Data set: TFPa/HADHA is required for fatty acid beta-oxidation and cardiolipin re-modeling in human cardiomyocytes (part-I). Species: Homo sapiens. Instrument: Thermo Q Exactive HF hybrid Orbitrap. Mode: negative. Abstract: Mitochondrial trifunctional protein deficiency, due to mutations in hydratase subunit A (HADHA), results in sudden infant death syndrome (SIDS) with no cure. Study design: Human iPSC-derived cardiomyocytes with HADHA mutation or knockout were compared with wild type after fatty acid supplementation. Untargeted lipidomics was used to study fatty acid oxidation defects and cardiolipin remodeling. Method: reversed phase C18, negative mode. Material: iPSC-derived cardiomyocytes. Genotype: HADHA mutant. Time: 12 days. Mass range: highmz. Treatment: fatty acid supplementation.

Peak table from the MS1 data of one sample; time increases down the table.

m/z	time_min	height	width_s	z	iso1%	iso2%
1391.060	12.27	5.7e4	9	-	-	-
1379.998	12.27	5.6e4	15	1	75	-
1264.324	12.27	5.4e4	4	1	114	-
1446.183	12.27	5.3e4	21	1	35	-
1504.213	12.27	3.4e4	11	-	-	-
1502.211	12.27	3.4e4	10	-	-	-
1210.279	12.27	3.4e4	5	-	-	-
1544.261	12.27	3.4e4	1	1	146	103
1563.204	12.27	3.3e4	14	-	-	-
1356.120	12.27	3.2e4	14	1	121	54
1643.359	12.27	3.0e4	11	-	-	-
1236.296	12.27	2.9e4	3	-	-	-
1241.042	12.27	2.5e4	7	-	-	-
1336.387	12.27	2.4e4	5	1	82	-
1487.092	12.27	2.3e4	8	-	-	-
1298.294	12.27	2.2e4	4	-	-	-
1557.317	12.27	2.1e4	3	-	-	-
1462.313	12.29	4.5e4	2	1	113	65
1505.155	12.29	2.3e4	6	-	-	-
1507.343	12.30	3.4e4	2	-	-	-
1339.058	12.30	2.2e4	3	-	-	-
1272.274	12.30	2.1e4	3	-	-	-
1409.117	12.30	1.3e5	12	-	-	-
1365.074	12.30	1.2e5	14	-	-	-
1629.771	12.30	7.2e4	7	-	-	-
1643.787	12.30	6.9e4	8	1	65	28
1280.360	12.30	5.3e4	4	-	-	-
1306.372	12.30	4.8e4	4	-	-	-
1613.274	12.30	4.0e4	10	-	-	-
1302.059	12.30	3.5e4	16	-	-	-
1468.073	12.30	3.1e4	14	-	-	-
1253.331	12.30	2.7e4	5	-	-	-
1572.320	12.30	2.6e4	19	-	-	-
1524.183	12.30	2.5e4	12	1	57	-
1208.263	12.30	2.4e4	3	-	-	-
1460.153	12.30	2.4e4	10	-	-	-
1547.213	12.30	2.4e4	3	-	-	-
1298.295	12.30	2.3e4	3	-	-	-
1256.250	12.30	2.3e4	3	-	-	-
1378.431	12.30	2.2e4	3	1	94	-
1284.279	12.30	2.2e4	4	-	-	-
1244.242	12.30	2.1e4	5	1	67	-
1530.228	12.30	2.1e4	16	-	-	-
1512.350	12.31	1.4e5	2	1	47	17
1434.123	12.31	7.2e4	15	-	-	-
1364.073	12.32	1.0e5	14	-	-	-
1392.083	12.32	4.0e4	13	-	-	-
1281.365	12.32	3.7e4	4	1	42	-
1294.378	12.32	2.7e4	3	1	79	-
1416.148	12.32	2.4e4	10	-	-	-
1642.359	12.32	2.4e4	3	-	-	-
1704.338	12.32	2.2e4	10	-	-	-
1285.282	12.32	2.2e4	6	1	90	-
1552.304	12.32	1.8e5	13	-	-	-
1229.981	12.32	8.3e4	17	-	-	-
1642.784	12.32	5.5e4	7	-	-	-
1685.411	12.32	5.1e4	22	-	-	-
1307.376	12.32	4.8e4	3	1	86	-
1322.406	12.32	4.1e4	6	1	83	34
1343.109	12.32	4.0e4	20	-	-	-
1627.349	12.32	3.5e4	9	-	-	-
1544.241	12.32	3.5e4	3	-	-	-
1702.336	12.32	3.2e4	19	-	-	-
1614.273	12.32	3.1e4	24	-	-	-
1240.245	12.32	2.6e4	2	1	78	-
1848.555	12.32	2.5e4	3	-	-	-
1209.265	12.32	2.4e4	4	-	-	-
1548.224	12.32	2.4e4	2	-	-	-
1338.053	12.32	2.1e4	3	-	-	-
1348.421	12.33	3.0e4	5	1	120	99
1579.426	12.35	7.5e4	2	1	42	-
1552.385	12.35	5.8e4	1	1	91	91
1562.403	12.35	1.1e5	2	1	110	73
1656.801	12.36	2.2e4	9	-	-	-
1670.816	12.37	4.6e4	8	1	128	88
1206.209	12.37	3.1e4	3	1	88	-
1657.804	12.37	3.0e4	8	-	-	-
1214.236	12.37	2.7e4	5	1	98	-
1260.084	12.37	2.6e4	1	-	-	-
1293.359	12.37	2.1e4	4	-	-	-
1228.251	12.38	4.7e4	5	1	98	-
1684.831	12.38	4.5e4	9	-	-	-
1364.454	12.38	3.7e4	5	1	92	41
1703.336	12.38	2.9e4	9	-	-	-
1390.468	12.38	2.9e4	4	1	118	-
1336.420	12.38	2.3e4	7	-	-	-
1355.366	12.38	2.1e4	5	-	-	-
1242.266	12.38	5.3e4	5	1	102	-
1220.225	12.38	3.1e4	4	-	-	-
1622.440	12.38	2.8e4	2	1	63	-
1644.482	12.38	7.2e4	2	1	123	86
1630.464	12.38	3.3e4	2	1	131	84
1620.435	12.38	2.5e4	2	1	113	-
1408.116	12.40	1.8e5	6	-	-	-
1625.346	12.40	7.0e4	22	-	-	-
1685.834	12.40	6.8e4	8	1	60	25
1270.297	12.40	6.3e4	4	1	102	-
1435.137	12.40	4.5e4	6	-	-	-
1256.282	12.40	4.3e4	4	1	100	-
1230.257	12.40	3.9e4	6	-	-	-
